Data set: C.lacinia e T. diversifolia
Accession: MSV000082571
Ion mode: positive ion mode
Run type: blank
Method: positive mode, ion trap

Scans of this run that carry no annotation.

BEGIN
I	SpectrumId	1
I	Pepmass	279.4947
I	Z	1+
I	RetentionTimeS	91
m/z (Th)	Rel. Int.
149.101	100
201.102	8
205.090	64
219.124	63
243.208	4
261.272	5
END

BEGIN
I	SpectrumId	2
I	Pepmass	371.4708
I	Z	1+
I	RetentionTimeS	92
m/z (Th)	Rel. Int.
147.180	100
147.815	3
240.762	5
241.192	36
259.231	47
291.086	3
332.961	3
354.191	7
355.208	5
END

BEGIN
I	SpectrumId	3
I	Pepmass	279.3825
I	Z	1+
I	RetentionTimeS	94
m/z (Th)	Rel. Int.
149.129	100
187.179	6
188.117	4
191.150	3
201.048	7
205.081	50
205.218	8
215.092	6
219.125	83
238.992	4
261.107	6
END

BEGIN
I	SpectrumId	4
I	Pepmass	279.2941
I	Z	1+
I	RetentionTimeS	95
m/z (Th)	Rel. Int.
149.131	100
201.085	10
205.164	53
219.165	53
243.181	4
END

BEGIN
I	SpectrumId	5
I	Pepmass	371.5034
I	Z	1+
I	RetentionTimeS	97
m/z (Th)	Rel. Int.
129.149	100
147.192	66
205.179	4
240.817	9
241.250	33
247.242	6
259.235	42
354.245	4
END

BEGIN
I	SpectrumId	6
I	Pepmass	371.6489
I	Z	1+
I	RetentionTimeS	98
m/z (Th)	Rel. Int.
129.170	100
241.181	26
259.240	32
355.117	3
END

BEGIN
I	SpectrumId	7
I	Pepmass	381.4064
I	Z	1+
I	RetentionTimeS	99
m/z (Th)	Rel. Int.
157.167	10
169.210	15
171.152	10
179.158	22
181.215	14
183.210	12
187.133	18
197.193	47
199.181	17
201.152	23
215.202	78
225.200	27
233.059	12
243.182	100
247.234	12
261.174	66
275.216	27
279.234	10
END

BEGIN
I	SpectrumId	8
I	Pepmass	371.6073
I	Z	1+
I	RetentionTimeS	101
m/z (Th)	Rel. Int.
129.163	100
147.147	64
241.237	28
247.117	5
259.254	38
269.179	4
354.259	11
355.098	7
END

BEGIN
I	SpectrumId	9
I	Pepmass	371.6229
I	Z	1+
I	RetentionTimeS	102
m/z (Th)	Rel. Int.
129.145	100
147.141	65
157.117	3
241.207	15
258.754	3
259.283	46
325.273	4
347.930	4
354.263	14
END

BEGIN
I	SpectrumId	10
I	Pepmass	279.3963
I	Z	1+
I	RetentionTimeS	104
m/z (Th)	Rel. Int.
149.121	100
201.113	10
205.173	42
219.150	61
261.148	4
END

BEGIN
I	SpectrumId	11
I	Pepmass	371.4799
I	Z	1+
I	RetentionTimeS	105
m/z (Th)	Rel. Int.
143.148	3
147.195	100
157.148	4
241.196	32
259.276	57
281.242	6
312.353	3
354.324	3
END

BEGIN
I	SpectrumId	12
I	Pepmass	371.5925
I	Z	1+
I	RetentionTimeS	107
m/z (Th)	Rel. Int.
129.171	100
147.124	71
241.286	22
259.210	40
354.217	7
END

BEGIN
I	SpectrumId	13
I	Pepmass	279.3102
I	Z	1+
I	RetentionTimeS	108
m/z (Th)	Rel. Int.
149.114	100
201.112	5
205.105	62
219.146	77
251.023	4
END

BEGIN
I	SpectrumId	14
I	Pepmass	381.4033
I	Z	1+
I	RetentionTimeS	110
m/z (Th)	Rel. Int.
149.140	12
181.141	34
187.223	18
197.209	36
199.213	11
201.162	24
205.217	10
215.192	48
217.180	19
225.136	42
229.250	13
243.151	100
257.178	14
261.231	51
275.241	36
279.153	10
293.240	21
363.254	13
END

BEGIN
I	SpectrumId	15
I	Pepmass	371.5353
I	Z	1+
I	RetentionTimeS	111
m/z (Th)	Rel. Int.
129.153	100
147.168	58
240.805	3
241.267	14
259.321	35
355.094	6
END

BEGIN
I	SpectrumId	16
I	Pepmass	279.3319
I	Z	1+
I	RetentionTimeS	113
m/z (Th)	Rel. Int.
149.130	100
191.127	4
201.200	5
205.183	50
219.132	48
233.252	5
261.321	4
262.055	4
END

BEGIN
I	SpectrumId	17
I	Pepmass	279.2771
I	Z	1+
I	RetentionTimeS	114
m/z (Th)	Rel. Int.
149.145	100
191.181	4
201.089	12
204.770	6
205.099	35
219.137	60
223.148	7
243.258	6
261.240	5
END

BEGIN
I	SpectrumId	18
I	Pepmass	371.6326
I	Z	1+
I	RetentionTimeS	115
m/z (Th)	Rel. Int.
129.169	100
147.169	63
241.265	20
259.279	25
354.309	5
355.109	6
END

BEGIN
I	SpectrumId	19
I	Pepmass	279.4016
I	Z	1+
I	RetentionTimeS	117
m/z (Th)	Rel. Int.
149.121	100
201.160	10
204.839	10
205.113	46
219.122	58
219.804	3
END

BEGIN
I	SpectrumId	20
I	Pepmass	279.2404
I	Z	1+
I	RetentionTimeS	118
m/z (Th)	Rel. Int.
149.119	100
201.091	4
205.103	61
215.157	3
219.124	55
243.113	6
END

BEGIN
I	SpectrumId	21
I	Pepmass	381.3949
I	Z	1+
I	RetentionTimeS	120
m/z (Th)	Rel. Int.
149.166	9
157.203	8
169.133	15
179.182	18
181.138	10
187.167	16
197.165	61
199.163	28
201.158	10
205.189	11
215.141	74
225.156	32
229.219	8
243.185	100
247.229	9
261.162	68
275.214	31
279.198	15
END

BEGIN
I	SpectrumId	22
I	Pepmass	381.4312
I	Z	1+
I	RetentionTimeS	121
m/z (Th)	Rel. Int.
149.151	8
163.129	9
169.176	13
179.189	7
181.171	15
187.202	16
197.212	27
199.190	20
201.146	30
205.257	8
215.168	59
217.197	12
225.237	26
243.181	100
247.242	8
261.153	82
275.220	22
279.211	10
END

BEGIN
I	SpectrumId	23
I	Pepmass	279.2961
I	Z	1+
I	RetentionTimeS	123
m/z (Th)	Rel. Int.
149.112	100
167.140	4
203.931	5
205.187	38
215.188	11
219.092	44
261.066	8
END

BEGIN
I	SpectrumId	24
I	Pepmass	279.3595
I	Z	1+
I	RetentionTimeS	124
m/z (Th)	Rel. Int.
149.108	100
167.121	5
197.179	5
205.149	38
219.133	75
END

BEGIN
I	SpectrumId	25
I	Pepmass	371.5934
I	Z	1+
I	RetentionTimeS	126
m/z (Th)	Rel. Int.
111.147	79
147.168	100
241.242	21
259.236	70
286.086	7
336.180	4
336.995	3
354.242	7
END

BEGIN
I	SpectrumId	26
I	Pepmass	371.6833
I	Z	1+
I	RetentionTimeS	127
m/z (Th)	Rel. Int.
129.166	100
147.166	46
240.842	7
241.276	18
259.250	34
353.367	5
354.280	7
355.174	4
END

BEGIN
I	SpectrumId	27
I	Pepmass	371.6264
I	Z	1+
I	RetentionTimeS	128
m/z (Th)	Rel. Int.
110.925	4
147.159	100
156.961	6
223.192	4
240.798	8
241.205	25
259.241	51
283.242	3
294.242	4
354.151	8
354.425	7
355.168	18
356.117	6
END

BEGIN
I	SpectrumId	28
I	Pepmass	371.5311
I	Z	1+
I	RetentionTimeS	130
m/z (Th)	Rel. Int.
147.166	100
241.199	54
259.249	60
261.242	4
311.961	4
354.367	4
355.178	13
END

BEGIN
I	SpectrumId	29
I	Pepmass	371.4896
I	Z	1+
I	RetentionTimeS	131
m/z (Th)	Rel. Int.
129.163	100
147.170	43
177.221	5
241.235	30
259.237	47
344.714	3
354.329	4
355.182	5
END

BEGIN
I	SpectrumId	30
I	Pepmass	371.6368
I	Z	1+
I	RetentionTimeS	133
m/z (Th)	Rel. Int.
147.185	100
241.249	54
259.256	81
354.313	14
355.158	6
END
